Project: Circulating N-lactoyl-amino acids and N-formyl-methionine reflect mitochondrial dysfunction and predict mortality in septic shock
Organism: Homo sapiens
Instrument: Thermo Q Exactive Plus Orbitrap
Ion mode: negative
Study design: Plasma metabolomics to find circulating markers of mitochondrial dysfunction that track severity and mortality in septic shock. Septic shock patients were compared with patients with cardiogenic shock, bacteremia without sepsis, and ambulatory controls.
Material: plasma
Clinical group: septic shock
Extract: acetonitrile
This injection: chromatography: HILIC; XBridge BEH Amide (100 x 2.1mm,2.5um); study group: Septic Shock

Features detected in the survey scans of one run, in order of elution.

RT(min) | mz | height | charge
3.89 | 173.057 | 9.2e4 | -
3.89 | 458.651 | 8.1e4 | -
3.89 | 301.070 | 7.6e4 | -
3.89 | 87.020 | 7.6e4 | -
3.89 | 504.630 | 6.7e4 | -
3.89 | 346.728 | 6.7e4 | -
3.89 | 118.970 | 6.2e4 | -
3.91 | 116.929 | 8.2e5 | -
3.91 | 241.145 | 5.8e5 | -
3.91 | 132.900 | 5.4e5 | -
3.91 | 525.271 | 3.9e5 | 1
3.91 | 597.292 | 3.7e5 | 1
3.91 | 371.105 | 2.7e5 | -
3.91 | 198.114 | 2.6e5 | -
3.91 | 501.190 | 2.6e5 | -
3.91 | 173.004 | 2.4e5 | -
3.91 | 298.166 | 2.0e5 | -
3.91 | 153.869 | 1.9e5 | -
3.91 | 386.716 | 1.8e5 | -
3.91 | 330.754 | 1.3e5 | -
3.91 | 373.102 | 1.3e5 | -
3.91 | 442.677 | 1.2e5 | -
3.91 | 398.105 | 1.2e5 | -
3.91 | 117.929 | 1.1e5 | -
3.91 | 140.010 | 1.1e5 | -
3.91 | 294.993 | 1.0e5 | -
3.91 | 271.041 | 1.0e5 | -
3.91 | 500.636 | 9.9e4 | -
3.91 | 175.001 | 9.5e4 | -
3.91 | 518.607 | 8.9e4 | -
3.91 | 273.092 | 8.4e4 | -
3.91 | 402.689 | 8.3e4 | -
3.91 | 122.025 | 8.2e4 | -
3.91 | 400.692 | 7.9e4 | -
3.91 | 340.736 | 7.4e4 | -
3.91 | 303.066 | 6.2e4 | -
3.91 | 129.092 | 5.7e4 | -
3.93 | 194.906 | 8.5e5 | -
3.93 | 171.116 | 2.1e5 | -
3.93 | 130.957 | 1.9e5 | -
3.93 | 275.036 | 1.8e5 | -
3.93 | 119.017 | 1.8e5 | -
3.93 | 252.122 | 1.6e5 | -
3.93 | 227.129 | 1.4e5 | -
3.93 | 269.051 | 1.3e5 | -
3.93 | 195.906 | 1.3e5 | -
3.93 | 300.068 | 1.3e5 | -
3.93 | 186.077 | 1.3e5 | -
3.93 | 572.171 | 1.1e5 | -
3.93 | 155.866 | 1.0e5 | -
3.93 | 342.078 | 9.2e4 | -
3.93 | 109.041 | 8.7e4 | -
3.93 | 301.052 | 8.3e4 | -
3.93 | 155.046 | 7.4e4 | -
3.93 | 228.994 | 6.8e4 | -
3.93 | 171.832 | 6.8e4 | -
3.93 | 469.141 | 6.3e4 | -
3.93 | 273.057 | 5.8e4 | -
3.93 | 228.077 | 5.7e4 | -
3.93 | 230.078 | 4.3e4 | -
3.93 | 102.038 | 4.2e4 | -
3.95 | 220.065 | 5.4e5 | -
3.95 | 325.081 | 5.2e5 | -
3.95 | 229.145 | 5.0e5 | 1
3.95 | 327.078 | 1.6e5 | -
3.95 | 258.098 | 1.1e5 | -
3.95 | 250.982 | 9.5e4 | -
3.95 | 327.066 | 6.0e4 | -
3.95 | 182.119 | 4.7e4 | -
3.95 | 191.108 | 4.1e4 | -
3.97 | 201.054 | 7.6e5 | 1
3.97 | 522.260 | 2.1e5 | -
3.97 | 83.050 | 1.1e5 | -
3.97 | 181.124 | 7.8e4 | -
3.97 | 106.041 | 7.7e4 | -
3.97 | 140.913 | 7.4e4 | -
3.97 | 580.219 | 6.9e4 | -
3.97 | 524.257 | 5.6e4 | -
3.97 | 184.061 | 5.1e4 | -
3.97 | 228.028 | 4.1e4 | -
3.99 | 160.062 | 2.0e5 | -
3.99 | 143.035 | 1.3e5 | -
3.99 | 236.057 | 1.1e5 | -
3.99 | 172.098 | 9.7e4 | -
3.99 | 174.887 | 3.9e4 | -
3.99 | 169.087 | 3.0e4 | -
4.01 | 131.071 | 5.4e5 | -
4.01 | 613.906 | 2.2e5 | 1
4.01 | 232.976 | 9.3e4 | -
4.01 | 175.098 | 6.7e4 | -
4.01 | 685.928 | 4.9e4 | -
4.03 | 230.997 | 7.3e5 | -
4.03 | 252.979 | 9.6e4 | -
4.03 | 520.140 | 8.3e4 | -
4.03 | 255.822 | 6.6e4 | -
4.03 | 74.962 | 6.5e4 | -
4.03 | 257.819 | 6.0e4 | -
4.03 | 132.921 | 5.6e4 | -
4.03 | 134.918 | 3.8e4 | -
4.03 | 156.001 | 3.6e4 | -
4.05 | 121.030 | 6.6e5 | -
4.05 | 119.947 | 3.3e5 | -
4.05 | 209.013 | 1.5e5 | -
4.05 | 127.001 | 1.3e5 | -
4.05 | 174.023 | 9.5e4 | -
4.05 | 143.021 | 5.7e4 | -
4.05 | 132.020 | 4.4e4 | -
4.07 | 261.041 | 8.7e5 | -
4.07 | 155.010 | 7.9e5 | 1
4.07 | 111.020 | 7.6e5 | -
4.07 | 131.035 | 7.1e5 | -
4.07 | 90.028 | 3.8e5 | -
4.07 | 227.104 | 3.3e5 | -
4.07 | 319.000 | 3.2e5 | -
4.07 | 263.038 | 3.1e5 | -
4.07 | 243.018 | 2.2e5 | -
4.07 | 285.086 | 2.0e5 | -
4.07 | 239.060 | 1.9e5 | -
4.07 | 116.051 | 1.8e5 | -
4.07 | 320.997 | 1.8e5 | -
4.07 | 376.959 | 1.5e5 | -
4.07 | 443.156 | 1.4e5 | -
4.07 | 378.955 | 1.4e5 | -
4.07 | 259.013 | 1.3e5 | -
4.07 | 539.250 | 1.3e5 | -
4.07 | 308.078 | 1.2e5 | -
4.07 | 225.065 | 1.2e5 | -
4.07 | 378.242 | 5.9e4 | -
4.07 | 241.057 | 5.8e4 | -
4.07 | 334.974 | 5.4e4 | -
4.07 | 122.036 | 3.6e4 | -
4.09 | 188.056 | 7.8e5 | -
4.09 | 323.081 | 5.4e5 | -
4.09 | 147.030 | 4.2e5 | -
4.09 | 541.266 | 2.8e5 | -
4.09 | 271.051 | 1.9e5 | -
4.09 | 218.977 | 1.8e5 | -
4.09 | 303.012 | 1.7e5 | -
4.09 | 302.110 | 1.7e5 | -
4.09 | 262.986 | 1.6e5 | -
4.09 | 227.023 | 1.3e5 | -
4.09 | 209.067 | 1.1e5 | -
4.11 | 206.067 | 7.0e5 | -
4.11 | 174.037 | 6.8e5 | -
4.11 | 263.092 | 6.2e5 | -
4.11 | 171.027 | 4.9e5 | -
4.11 | 89.052 | 4.8e5 | -
4.11 | 260.082 | 3.8e5 | -
4.11 | 314.994 | 3.4e5 | -
4.11 | 428.157 | 3.3e5 | -
4.11 | 277.015 | 3.0e5 | -
4.11 | 359.081 | 3.0e5 | -
4.11 | 246.075 | 2.6e5 | -
4.11 | 153.042 | 1.5e5 | -
4.13 | 357.067 | 7.6e5 | -
4.13 | 221.012 | 7.1e5 | -
4.13 | 179.056 | 6.7e5 | -
4.13 | 328.140 | 6.6e5 | -
4.13 | 71.014 | 5.8e5 | -
4.13 | 291.996 | 5.6e5 | -
4.13 | 222.030 | 5.3e5 | -
4.13 | 74.024 | 5.3e5 | -
4.13 | 207.077 | 4.9e5 | -
4.13 | 288.986 | 4.9e5 | -
4.13 | 115.020 | 4.8e5 | -
4.13 | 164.065 | 4.3e5 | -
4.13 | 719.888 | 3.2e5 | -
4.13 | 273.986 | 2.5e5 | -
4.13 | 721.885 | 2.4e5 | -
4.13 | 270.976 | 2.3e5 | -
4.15 | 118.030 | 8.4e5 | -
4.15 | 93.039 | 7.1e5 | -
4.15 | 314.100 | 5.2e5 | -
4.15 | 146.983 | 1.7e5 | -
4.15 | 114.024 | 1.7e5 | -
4.17 | 279.099 | 5.1e5 | -
4.17 | 627.375 | 3.8e5 | -
4.17 | 116.972 | 3.6e5 | -
4.17 | 245.043 | 2.5e5 | -
4.17 | 149.993 | 2.2e5 | -
4.17 | 102.472 | 2.0e5 | -
4.17 | 115.076 | 1.7e5 | -
4.17 | 139.017 | 1.6e5 | -
4.17 | 117.034 | 1.5e5 | -
4.17 | 279.989 | 1.3e5 | -
4.17 | 146.966 | 1.1e5 | -
4.19 | 160.040 | 4.3e5 | -
4.19 | 89.034 | 2.4e5 | -
4.20 | 103.052 | 6.6e5 | -
4.20 | 280.070 | 4.0e5 | -
4.20 | 324.097 | 3.1e5 | -
4.20 | 244.094 | 3.0e5 | -
4.20 | 168.028 | 1.2e5 | -
4.22 | 103.076 | 6.8e5 | -
4.22 | 103.005 | 6.4e5 | -
4.22 | 103.029 | 4.4e5 | -
4.22 | 221.006 | 4.1e5 | -
4.22 | 194.906 | 1.6e5 | -
4.22 | 143.033 | 9.9e4 | -
4.22 | 241.145 | 7.9e4 | -
4.22 | 74.962 | 6.2e4 | -
4.24 | 103.075 | 6.4e5 | -
4.24 | 129.019 | 5.0e5 | -
4.24 | 158.082 | 4.8e5 | -
4.24 | 116.072 | 4.7e5 | -
4.24 | 223.098 | 3.8e5 | -
4.24 | 301.074 | 2.8e5 | -
4.24 | 174.017 | 2.5e5 | -
4.24 | 99.009 | 2.4e5 | -
4.24 | 159.077 | 1.8e5 | -
4.24 | 90.205 | 1.6e5 | -
4.24 | 132.027 | 1.5e5 | -
4.24 | 92.975 | 8.5e4 | -
4.24 | 173.082 | 7.3e4 | -
4.24 | 156.001 | 7.0e4 | -
4.24 | 226.075 | 6.7e4 | -
4.26 | 269.055 | 7.1e5 | 1
4.26 | 833.806 | 5.8e5 | 1
4.26 | 133.051 | 5.8e5 | -
4.26 | 212.090 | 5.0e5 | 1
4.26 | 965.894 | 4.2e5 | -
4.26 | 131.084 | 3.7e5 | -
4.26 | 256.117 | 1.5e5 | -
4.26 | 288.120 | 1.2e5 | -
4.26 | 132.868 | 9.4e4 | -
4.26 | 869.781 | 9.2e4 | -
4.26 | 115.921 | 9.1e4 | -
4.26 | 186.077 | 9.0e4 | -
4.28 | 325.096 | 7.7e5 | 1
4.28 | 103.006 | 4.2e5 | -
4.28 | 186.052 | 3.9e5 | -
4.28 | 91.051 | 3.2e5 | -
4.28 | 188.093 | 2.8e5 | -
4.28 | 859.829 | 2.4e5 | 1
4.28 | 233.078 | 1.9e5 | -
4.28 | 906.941 | 1.8e5 | -
4.28 | 431.017 | 1.8e5 | -
4.28 | 143.046 | 1.1e5 | -
4.28 | 433.014 | 9.9e4 | -
4.28 | 90.428 | 9.3e4 | -
4.30 | 837.847 | 6.7e5 | 1
4.30 | 797.829 | 3.5e5 | -
4.30 | 210.089 | 3.4e5 | -
4.30 | 541.265 | 3.3e5 | 1
4.30 | 153.030 | 3.0e5 | -
4.30 | 86.208 | 2.4e5 | -
4.30 | 857.850 | 2.1e5 | -
4.30 | 283.264 | 1.2e5 | -
4.30 | 906.905 | 1.2e5 | -
4.30 | 129.092 | 6.0e4 | -
4.32 | 253.108 | 3.7e5 | -
4.32 | 306.058 | 1.6e5 | -
4.32 | 356.099 | 1.6e5 | -
4.32 | 574.092 | 9.8e4 | -
4.32 | 159.030 | 5.0e4 | -
4.32 | 303.018 | 4.4e4 | -
4.32 | 378.242 | 3.1e4 | -
4.34 | 212.002 | 2.0e5 | -
4.34 | 350.039 | 1.9e5 | -
4.34 | 271.155 | 1.4e5 | -
4.34 | 265.044 | 1.4e5 | -
4.34 | 301.021 | 1.3e5 | -
4.34 | 907.901 | 1.3e5 | -
4.34 | 487.132 | 1.1e5 | -
4.34 | 168.012 | 8.9e4 | -
4.34 | 325.065 | 8.2e4 | -
4.34 | 304.123 | 7.8e4 | -
4.34 | 244.059 | 7.3e4 | -
4.34 | 279.233 | 4.1e4 | -
4.36 | 131.046 | 5.6e5 | -
4.36 | 97.041 | 2.7e5 | -
4.36 | 427.086 | 1.9e5 | -
4.36 | 124.023 | 1.3e5 | -
4.36 | 412.039 | 1.3e5 | -
4.36 | 235.040 | 1.1e5 | -
4.36 | 384.080 | 8.3e4 | -
4.36 | 916.864 | 6.3e4 | -
4.36 | 394.029 | 6.1e4 | -
4.36 | 410.060 | 5.8e4 | -
4.36 | 294.113 | 5.5e4 | -
4.36 | 434.020 | 4.3e4 | -
4.36 | 416.011 | 3.9e4 | -
4.38 | 389.021 | 3.7e5 | -
4.38 | 256.077 | 3.2e5 | -
4.38 | 281.099 | 2.4e5 | -
4.38 | 184.013 | 2.1e5 | -
4.38 | 97.005 | 1.9e5 | -
4.38 | 96.021 | 1.9e5 | -
4.38 | 367.039 | 1.4e5 | -
4.38 | 244.083 | 1.2e5 | -
4.38 | 312.109 | 8.6e4 | -
4.38 | 449.068 | 7.9e4 | -
4.38 | 146.082 | 7.4e4 | -
4.38 | 300.952 | 7.2e4 | -
4.38 | 242.049 | 6.7e4 | -
4.38 | 300.107 | 6.2e4 | -
4.38 | 189.005 | 4.7e4 | -
4.38 | 135.020 | 3.1e4 | -
4.40 | 140.010 | 7.0e5 | -
4.40 | 244.094 | 5.2e5 | 1
4.40 | 613.360 | 3.8e5 | 1
4.40 | 240.975 | 3.1e5 | -
4.40 | 146.046 | 3.1e5 | -
4.40 | 139.026 | 2.8e5 | -
4.40 | 154.062 | 2.6e5 | -
4.40 | 204.998 | 1.3e5 | -
4.40 | 539.250 | 1.2e5 | 1
4.40 | 242.972 | 1.0e5 | -
4.40 | 430.033 | 8.8e4 | -
4.40 | 200.104 | 7.9e4 | -
4.40 | 446.980 | 7.8e4 | -
4.40 | 231.068 | 5.2e4 | -
4.40 | 220.063 | 5.1e4 | -
4.40 | 432.030 | 4.4e4 | -
4.40 | 187.098 | 4.3e4 | -
4.40 | 471.024 | 3.6e4 | -
4.40 | 268.991 | 3.3e4 | -
4.40 | 186.987 | 2.7e4 | -
4.42 | 216.088 | 7.4e5 | 1
4.42 | 158.082 | 5.4e5 | -
4.42 | 128.072 | 5.1e5 | -
4.42 | 269.140 | 2.6e5 | -
4.42 | 261.029 | 2.1e5 | -
4.42 | 280.071 | 1.7e5 | -
4.42 | 144.030 | 1.6e5 | -
4.42 | 265.019 | 1.1e5 | -
4.42 | 127.040 | 1.0e5 | -
4.42 | 269.035 | 9.5e4 | -
4.42 | 219.078 | 7.7e4 | -
4.42 | 252.065 | 7.6e4 | -
4.42 | 271.033 | 7.1e4 | -
4.42 | 322.978 | 7.1e4 | -
4.42 | 298.933 | 6.8e4 | -
4.42 | 237.113 | 6.7e4 | -
4.42 | 176.994 | 6.1e4 | -
4.42 | 180.981 | 5.8e4 | -
4.42 | 347.022 | 5.7e4 | -
4.42 | 300.040 | 5.5e4 | -
4.42 | 325.040 | 5.0e4 | -
4.42 | 282.068 | 5.0e4 | -
4.42 | 369.004 | 3.8e4 | -
4.42 | 267.994 | 3.7e4 | -
4.42 | 134.865 | 3.4e4 | -
4.42 | 203.056 | 3.1e4 | -
4.42 | 267.091 | 3.0e4 | -
4.44 | 101.025 | 8.4e5 | -
4.44 | 212.090 | 4.9e5 | 1
4.44 | 225.113 | 4.0e5 | 1
4.44 | 143.071 | 3.9e5 | -
4.44 | 208.935 | 3.4e5 | -
4.44 | 131.084 | 2.6e5 | -
4.44 | 233.026 | 2.5e5 | -
4.44 | 195.064 | 2.2e5 | -
4.44 | 92.928 | 2.1e5 | -
4.44 | 170.080 | 1.9e5 | -
4.44 | 194.906 | 1.7e5 | -
4.44 | 95.025 | 1.3e5 | -
4.44 | 155.108 | 1.1e5 | -
4.44 | 210.932 | 1.1e5 | -
4.44 | 309.086 | 9.0e4 | -
4.44 | 235.023 | 8.2e4 | -
4.44 | 197.049 | 5.7e4 | -
4.44 | 294.094 | 5.6e4 | -
4.44 | 250.982 | 5.3e4 | -
4.44 | 217.119 | 5.1e4 | -
4.44 | 134.047 | 4.5e4 | -
4.44 | 136.991 | 3.0e4 | -
4.44 | 222.013 | 2.9e4 | -
4.44 | 304.017 | 2.6e4 | -
4.46 | 172.062 | 2.6e5 | -
4.46 | 267.124 | 1.7e5 | -
4.46 | 404.048 | 1.5e5 | -
4.46 | 188.046 | 1.2e5 | -
4.46 | 223.098 | 1.2e5 | -
4.46 | 249.113 | 8.9e4 | -
4.46 | 252.083 | 7.8e4 | -
4.46 | 200.043 | 7.7e4 | -
4.46 | 430.071 | 7.4e4 | -
4.46 | 157.037 | 7.3e4 | -
4.46 | 222.937 | 5.7e4 | -
4.46 | 262.956 | 5.2e4 | -
4.46 | 406.045 | 5.0e4 | -
4.46 | 214.070 | 4.7e4 | -
4.46 | 84.951 | 4.2e4 | -
4.46 | 140.046 | 3.8e4 | -
4.46 | 220.945 | 3.5e4 | -
4.46 | 187.061 | 2.9e4 | -
4.48 | 181.037 | 1.8e5 | -
4.48 | 170.082 | 1.4e5 | -
4.48 | 368.071 | 1.2e5 | -
4.48 | 201.038 | 8.9e4 | -
4.48 | 130.037 | 8.1e4 | -
4.48 | 204.971 | 7.8e4 | -
4.48 | 300.084 | 7.1e4 | -
4.48 | 118.041 | 7.0e4 | -
4.48 | 257.140 | 6.9e4 | -
4.48 | 328.984 | 6.1e4 | -
4.48 | 155.057 | 5.8e4 | -
4.48 | 279.066 | 5.3e4 | -
4.48 | 130.136 | 5.0e4 | -
